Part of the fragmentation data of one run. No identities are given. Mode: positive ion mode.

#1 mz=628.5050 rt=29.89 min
- dominant [> 30 %]: 415.260 628.505
- intermediate [10–30 %]: 283.264 416.263
- minor [≤ 10 %]: 133.086 279.141 284.263 285.270 299.154 309.201 327.203 353.225 371.229 397.261 414.977 417.264 438.187 531.321 573.320 574.346 611.482 612.483 626.375

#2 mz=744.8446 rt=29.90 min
- dominant [> 30 %]: 133.086 282.193 283.275 295.685 311.297 324.189 340.178 341.335 341.764 347.255 353.206 357.337 363.801 364.279 370.233 387.251 397.233 397.787 399.394 401.235 547.335 603.545 691.375 713.495 727.527 728.499 729.538 742.447

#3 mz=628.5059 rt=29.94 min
- dominant [> 30 %]: 283.263 415.259 628.503
- intermediate [10–30 %]: 284.265 416.264
- minor [≤ 10 %]: 116.054 133.095 285.268 309.199 327.207 328.212 335.243 351.161 353.203 357.276 371.100 371.234 397.234 415.101 417.264 441.263 574.333 593.437 611.479 612.492 613.424 626.424 626.573

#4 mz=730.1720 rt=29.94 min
- dominant [> 30 %]: 309.279 310.282 728.538
- intermediate [10–30 %]: 113.056 133.079 291.217 295.691 313.303 314.300 319.774 320.258 341.784 342.286 353.221 357.338 369.370 371.237 385.802 386.294 397.257 407.812 531.337 538.488 547.331 675.359 676.341 713.564 727.527

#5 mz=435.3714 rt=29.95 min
- dominant [> 30 %]: 433.237
- intermediate [10–30 %]: 95.083 107.088 259.121 277.224 278.223 283.261 301.128 304.123 323.186 327.295 335.246 345.199 351.111 365.314 381.126 385.235 393.283 417.312 418.369 419.296 421.397
- minor [≤ 10 %]: 269.242 297.225 362.246 387.248 400.295 401.311

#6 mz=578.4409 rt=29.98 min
- dominant [> 30 %]: 117.093 265.130 291.216 303.157 349.271 361.231 367.270 391.196 407.303 411.225 465.345 523.287 524.265 565.333 576.380 576.538
- intermediate [10–30 %]: 105.077 115.069 313.280 347.285 359.033 520.263 533.324 534.358 561.361 562.325 575.530 576.688

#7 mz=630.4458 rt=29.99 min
- dominant [> 30 %]: 283.265 415.255 628.506
- intermediate [10–30 %]: 284.269 416.257
- minor [≤ 10 %]: 109.098 279.135 285.259 291.200 303.157 313.167 316.152 327.276 343.207 349.269 393.202 417.268 425.281 467.349 573.319 574.321 575.362 583.305 611.467 613.311 613.450 615.440 627.375

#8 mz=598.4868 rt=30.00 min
- dominant [> 30 %]: 273.244 291.252 331.280 371.234 415.261 545.305 581.465 584.397 596.352 596.537
- intermediate [10–30 %]: 105.068 274.266 311.173 332.281 333.229 349.271 389.327 405.301 539.283 540.272 543.304 544.268 549.330 578.320 580.327 582.479 595.356 595.591

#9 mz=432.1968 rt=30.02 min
- dominant [> 30 %]: 432.197
- minor [≤ 10 %]: 105.066 121.030 149.029 252.067 258.033 259.038 266.083 267.086 273.019 274.056 276.052 286.025 288.025 300.046 301.051 302.054 303.061 304.049 307.256 330.092 331.088 332.096 348.102 403.154 415.259 430.277 430.413

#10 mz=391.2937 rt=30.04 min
- dominant [> 30 %]: 275.129 309.019 333.155 349.252 375.229 389.264
- intermediate [10–30 %]: 105.066 110.060 117.057 119.070 132.085 267.255 297.223 302.194 304.227 310.026 311.027 318.155 331.144 345.212 346.250 347.247 348.230 357.316 360.208 363.264 373.233 377.188

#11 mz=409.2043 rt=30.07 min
- dominant [> 30 %]: 156.144 409.205
- minor [≤ 10 %]: 100.077 109.118 116.058 121.101 133.136 157.145 264.127 284.208 287.239 289.121 323.140 324.277 333.193 360.317 363.301 365.294 367.230 374.195 376.320 377.166 391.337 392.251 393.276 394.349 407.227 407.314

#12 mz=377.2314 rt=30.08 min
- dominant [> 30 %]: 156.144
- intermediate [10–30 %]: 100.074 157.144
- minor [≤ 10 %]: 321.164 331.225 335.232 347.194 362.328 363.323 375.258

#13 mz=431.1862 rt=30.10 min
- dominant [> 30 %]: 431.188
- minor [≤ 10 %]: 332.115 367.240 368.243 429.329

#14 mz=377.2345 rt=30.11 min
- dominant [> 30 %]: 156.142
- intermediate [10–30 %]: 100.073 157.147 377.235
- minor [≤ 10 %]: 101.076 347.195 358.321 375.266

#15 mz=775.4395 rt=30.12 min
- dominant [> 30 %]: 399.215 400.217
- intermediate [10–30 %]: 401.213
- minor [≤ 10 %]: 379.231 402.212

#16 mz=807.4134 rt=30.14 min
- dominant [> 30 %]: 431.188 432.190
- intermediate [10–30 %]: 433.184
- minor [≤ 10 %]: 367.241 399.218 400.216 401.216 434.185

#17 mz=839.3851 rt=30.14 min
- dominant [> 30 %]: 431.189 432.190 433.183
- minor [≤ 10 %]: 277.043 332.110 367.247 377.234 399.237 409.204 412.228 415.215 422.347 427.411 430.884 432.695 432.885 434.190 463.336 464.345 465.236 465.414 466.247 532.723 624.406 650.198 680.648 727.335

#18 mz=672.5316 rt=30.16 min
- dominant [> 30 %]: 655.505 672.532
- intermediate [10–30 %]: 459.284 656.507
- minor [≤ 10 %]: 117.096 133.087 265.165 285.279 286.283 309.193 310.201 311.304 329.306 330.312 353.220 371.218 373.333 391.352 397.247 399.209 415.253 460.294 523.421 567.456 611.474 612.472 657.511 658.497

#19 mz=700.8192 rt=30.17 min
- dominant [> 30 %]: 117.095 133.088 265.165 267.279 283.168 295.692 305.740 309.197 313.314 319.774 341.772 342.298 353.219 357.329 363.796 377.228 397.257 399.215 401.353 407.795 503.312 591.343 643.353 647.361 698.402 698.532
- intermediate [10–30 %]: 311.313 371.235

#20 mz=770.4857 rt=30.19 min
- dominant [> 30 %]: 377.233
- intermediate [10–30 %]: 378.235 379.230
- minor [≤ 10 %]: 156.144 380.232 399.212

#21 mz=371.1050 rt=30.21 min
- dominant [> 30 %]: 268.977 285.011 286.010 311.297 355.072 356.070
- intermediate [10–30 %]: 106.089 267.006 268.014 269.980 281.062 287.010 299.064 310.307 354.332 357.075 369.298 369.422
- minor [≤ 10 %]: 95.084 283.047 303.027 308.024 312.300 324.323 326.042 353.289 355.209 357.212

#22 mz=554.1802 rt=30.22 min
- dominant [> 30 %]: 355.074 356.073 371.105
- intermediate [10–30 %]: 281.053 297.085 299.065 357.072 372.105 373.101
- minor [≤ 10 %]: 149.049 223.077 225.060 265.020 267.001 268.003 268.987 282.052 283.038 285.013 298.085 300.065 301.059 358.072 359.035 374.098 429.094 430.095 445.125

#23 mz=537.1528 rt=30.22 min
- dominant [> 30 %]: 355.073 371.103
- intermediate [10–30 %]: 285.009 299.063 356.074 357.072 372.104
- minor [≤ 10 %]: 265.020 267.007 268.985 281.055 282.051 283.032 286.008 297.080 300.062 301.065 322.085 327.205 358.066 359.023 373.093 374.091 461.294 478.285 534.496 535.335 535.489

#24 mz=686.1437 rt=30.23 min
- dominant [> 30 %]: 117.092 133.087 265.168 295.685 301.276 309.189 309.273 313.315 327.214 341.776 353.219 357.152 357.336 363.785 385.802 397.246 441.259 487.316 684.434
- intermediate [10–30 %]: 318.210 319.770 331.217 364.295 371.220 488.324 669.524 683.542 684.530

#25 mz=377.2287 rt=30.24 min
- dominant [> 30 %]: 156.141 375.267
- intermediate [10–30 %]: 101.062
- minor [≤ 10 %]: 91.055 95.084 100.074 106.063 108.085 117.058 157.159 193.102 272.979 282.108 289.128 291.145 301.222 305.167 319.143 321.222 333.191 345.182 347.250 357.213 358.184 359.055 361.284 362.217 363.307

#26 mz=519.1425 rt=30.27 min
- dominant [> 30 %]: 270.307 281.048 299.058 305.158 345.228 369.374 462.241 503.478 517.450
- intermediate [10–30 %]: 91.051 105.062 119.074 275.119 283.039 284.015 294.323 298.348 301.072 306.176 311.329 330.186 359.031 415.050 451.360 463.266 464.230 503.304 516.340

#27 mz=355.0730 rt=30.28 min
- dominant [> 30 %]: 101.063 285.013 321.280 353.279
- intermediate [10–30 %]: 91.048 100.000 100.070 118.081 125.141 258.094 268.989 281.150 282.268 285.171 292.188 292.250 294.224 296.282 315.164 325.248 330.727 334.237 336.306 337.287 338.218 339.313 339.400 340.188

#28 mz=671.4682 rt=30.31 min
- dominant [> 30 %]: 117.091 133.087 265.167 295.697 309.193 313.312 319.766 341.781 342.273 353.220 357.344 363.790 397.250 459.285 655.503 656.512
- intermediate [10–30 %]: 283.185 285.281 287.179 317.707 358.332 385.807 386.306 441.273 485.301 577.466 635.390 669.437

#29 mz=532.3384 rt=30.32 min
- dominant [> 30 %]: 476.275 477.277
- intermediate [10–30 %]: 446.230
- minor [≤ 10 %]: 105.002 132.079 158.100 174.136 289.133 301.135 302.148 303.152 315.157 316.156 317.155 329.255 331.219 345.212 353.168 394.327 431.205 447.229 448.263 460.247 461.249 478.284 479.283 530.447 532.334

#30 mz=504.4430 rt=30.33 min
- dominant [> 30 %]: 468.423 486.436
- intermediate [10–30 %]: 469.427 487.438 504.445
- minor [≤ 10 %]: 91.049 101.066 105.071 107.091 119.081 121.105 130.160 174.134 298.334 303.164 320.294 339.270 359.197 375.249 388.209 395.225 448.208 449.198 455.288 470.415 485.346 488.431 502.407

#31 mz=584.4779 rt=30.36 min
- dominant [> 30 %]: 371.231 567.452 568.453 584.478
- intermediate [10–30 %]: 285.279 329.309
- minor [≤ 10 %]: 117.088 133.088 265.162 283.180 286.280 309.191 327.201 330.312 353.218 372.237 373.228 373.334 435.376 479.395 523.427 524.426 529.297 567.244 569.462 570.462 582.359 582.576

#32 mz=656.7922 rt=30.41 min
- dominant [> 30 %]: 133.088 307.086 313.312 371.103 372.106 381.107
- intermediate [10–30 %]: 117.091 131.062 265.165 285.013 295.696 308.086 309.073 309.194 314.313 341.776 342.282 353.220 355.072 356.073 357.339 363.793 373.101 382.106 397.245 455.127 459.283 654.610

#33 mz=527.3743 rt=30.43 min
- dominant [> 30 %]: 301.135 302.135 327.205 387.221 525.454
- intermediate [10–30 %]: 95.078 98.979 115.069 283.173 286.121 287.131 300.128 303.142 318.148 328.210 383.268 388.220 397.302 471.223 472.161 473.253 493.312 509.409 511.318 524.421 524.525
- minor [≤ 10 %]: 439.311 476.257

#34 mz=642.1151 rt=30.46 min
- dominant [> 30 %]: 117.091 133.086 265.171 309.197 311.290 313.310 327.194 341.776 353.216 357.340 397.254 415.258 441.275 443.284 459.282 585.315 625.481 640.413 640.574
- intermediate [10–30 %]: 283.176 301.277 355.236 358.338 371.248 451.246 455.191 485.307 639.569

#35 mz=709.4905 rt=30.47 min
- dominant [> 30 %]: 117.088 133.088 287.180 295.699 309.207 317.705 339.332 341.344 347.255 353.223 354.787 361.241 371.225 376.804 383.353 397.248 398.819 411.355 706.473 707.472 709.498
- intermediate [10–30 %]: 265.180 291.217 307.175 311.319 369.385 425.359 656.371

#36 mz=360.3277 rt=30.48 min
- dominant [> 30 %]: 303.149 304.153
- intermediate [10–30 %]: 260.127 278.189 288.129 289.133 305.163
- minor [≤ 10 %]: 91.053 95.081 100.113 105.068 109.101 114.024 259.124 261.142 261.223 262.143 275.137 276.116 279.187 287.128 290.150 301.202 306.158 318.263 331.193 333.242 358.264

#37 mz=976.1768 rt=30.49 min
- dominant [> 30 %]: 283.266
- intermediate [10–30 %]: 284.275
- minor [≤ 10 %]: 133.082 141.164 281.257 282.694 283.103 284.079 353.208 369.201 377.331 386.185 421.216 424.239 434.218 466.344 490.245 511.359 555.399 594.330 595.738 663.337 666.366 745.961 823.974 825.028 961.677 962.655

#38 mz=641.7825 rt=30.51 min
- dominant [> 30 %]: 133.090 265.160 313.312 353.219 357.339 451.245
- intermediate [10–30 %]: 117.091 287.184 295.693 309.193 314.314 317.706 341.780 342.284 358.337 363.796 371.227 377.186 385.801 397.239 441.272 452.246 459.284 485.296
- minor [≤ 10 %]: 311.228 319.762 378.186 415.255

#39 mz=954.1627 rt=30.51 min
- dominant [> 30 %]: 113.063 117.091 133.085 134.120 318.204 336.246 341.325 361.133 367.219 377.212 379.816 383.307 396.295 401.355 423.325 424.328 452.206 455.326 480.454 487.290 502.280 513.315 530.290 539.336 550.366 556.299 596.279 608.558

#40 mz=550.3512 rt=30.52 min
- dominant [> 30 %]: 550.353
- intermediate [10–30 %]: 307.179
- minor [≤ 10 %]: 132.080 283.019 287.258 289.139 291.160 295.276 299.074 308.178 331.188 355.073 361.230 362.242 371.110 375.232 377.231 421.202 422.196 492.272 493.265 494.285 495.278 497.285 534.314 547.602 548.342 548.500

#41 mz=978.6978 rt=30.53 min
- dominant [> 30 %]: 283.263 284.263
- minor [≤ 10 %]: 110.102 118.066 232.809 271.192 285.271 311.207 341.345 357.151 378.815 381.202 383.332 399.352 400.288 412.352 423.312 431.340 441.356 445.418 491.848 535.353 548.326 615.394 626.471 926.577 961.655 963.669

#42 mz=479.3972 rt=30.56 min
- dominant [> 30 %]: 109.095 267.270 281.154 283.180 305.179 423.208 424.232 477.398 479.397
- intermediate [10–30 %]: 268.103 268.275 282.240 285.142 289.137 312.246 376.194 387.213 407.181 415.358 421.216 425.214 425.327 432.253 437.224 443.366 447.373 462.390 463.304

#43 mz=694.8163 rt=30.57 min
- dominant [> 30 %]: 95.080 117.095 133.089 265.175 274.172 295.695 309.210 335.164 339.316 347.247 353.220 355.070 355.279 356.074 357.067 365.200 383.341 397.245 692.425 692.571
- intermediate [10–30 %]: 109.106 287.164 327.202 341.340 354.789 376.798 441.302 635.381

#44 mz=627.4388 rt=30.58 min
- dominant [> 30 %]: 117.091 133.089 265.167 279.134 309.194 313.311 353.218 357.339 397.245 415.259
- intermediate [10–30 %]: 113.058 295.694 296.199 311.248 314.316 319.783 327.218 341.788 354.230 355.190 371.233 398.253 416.251 571.317 577.474 624.611 625.499 627.431

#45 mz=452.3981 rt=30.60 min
- dominant [> 30 %]: 435.373
- intermediate [10–30 %]: 133.089 285.277 436.374
- minor [≤ 10 %]: 89.055 111.120 117.093 125.135 134.091 151.102 239.149 286.280 329.308 330.309 347.316 391.345 392.350 437.376 450.407

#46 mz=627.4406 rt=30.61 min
- dominant [> 30 %]: 117.091 133.088 265.168 295.694 309.192 313.309 319.765 341.781 353.224 357.340 363.794 371.229 397.247 415.260 441.277
- intermediate [10–30 %]: 270.839 274.172 279.142 287.178 289.235 296.199 311.235 314.310 317.703 358.339 591.377 608.387 625.478

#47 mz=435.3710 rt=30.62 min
- dominant [> 30 %]: 267.269 308.229 331.214 366.295 387.271 391.330 399.339 400.339 417.330 418.366 433.359
- intermediate [10–30 %]: 101.069 268.267 291.251 296.236 315.311 316.172 345.180 357.307 359.153 362.150 362.255 371.225 401.267 403.275 415.286 421.283 422.325

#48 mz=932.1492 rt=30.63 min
- dominant [> 30 %]: 283.264
- intermediate [10–30 %]: 284.275
- minor [≤ 10 %]: 113.062 117.090 133.087 276.166 281.784 283.074 309.187 311.317 313.311 358.254 362.718 375.179 377.235 387.279 403.447 415.787 421.255 442.302 507.262 530.330 552.350 594.484 917.645 918.654

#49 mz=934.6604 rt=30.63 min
- dominant [> 30 %]: 283.261 284.263
- intermediate [10–30 %]: 91.051 311.323 341.355 362.253 369.352 397.293 411.832 412.484 415.312 423.319 455.102 484.359 515.247 534.253 881.287 920.627
- minor [≤ 10 %]: 109.055 309.199 350.249 358.267 399.373 410.321 495.257 532.333 553.392 554.420

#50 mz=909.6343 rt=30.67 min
- dominant [> 30 %]: 95.089 101.058 111.117 289.140 309.760 311.297 313.325 313.746 314.318 318.177 319.757 336.251 342.772 347.227 355.344 357.339 358.258 369.376 391.336 409.796 410.821 427.332 430.985 526.252 564.246 728.526 753.355 819.464

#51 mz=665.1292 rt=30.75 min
- dominant [> 30 %]: 117.092 133.088 265.171 283.262 309.191 327.198 339.325 353.220 376.809 383.353 397.245
- intermediate [10–30 %]: 95.079 97.100 109.103 111.130 274.181 295.703 296.195 317.709 354.790 371.228 377.305 415.252 603.498 613.345 649.440 663.448 663.611

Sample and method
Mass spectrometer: micrOTOF-Q II
Preparation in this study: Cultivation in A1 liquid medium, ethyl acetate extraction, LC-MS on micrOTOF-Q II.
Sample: run type: medium control; extract: ethyl acetate; medium: A1 liquid medium; material: culture extract
Dataset: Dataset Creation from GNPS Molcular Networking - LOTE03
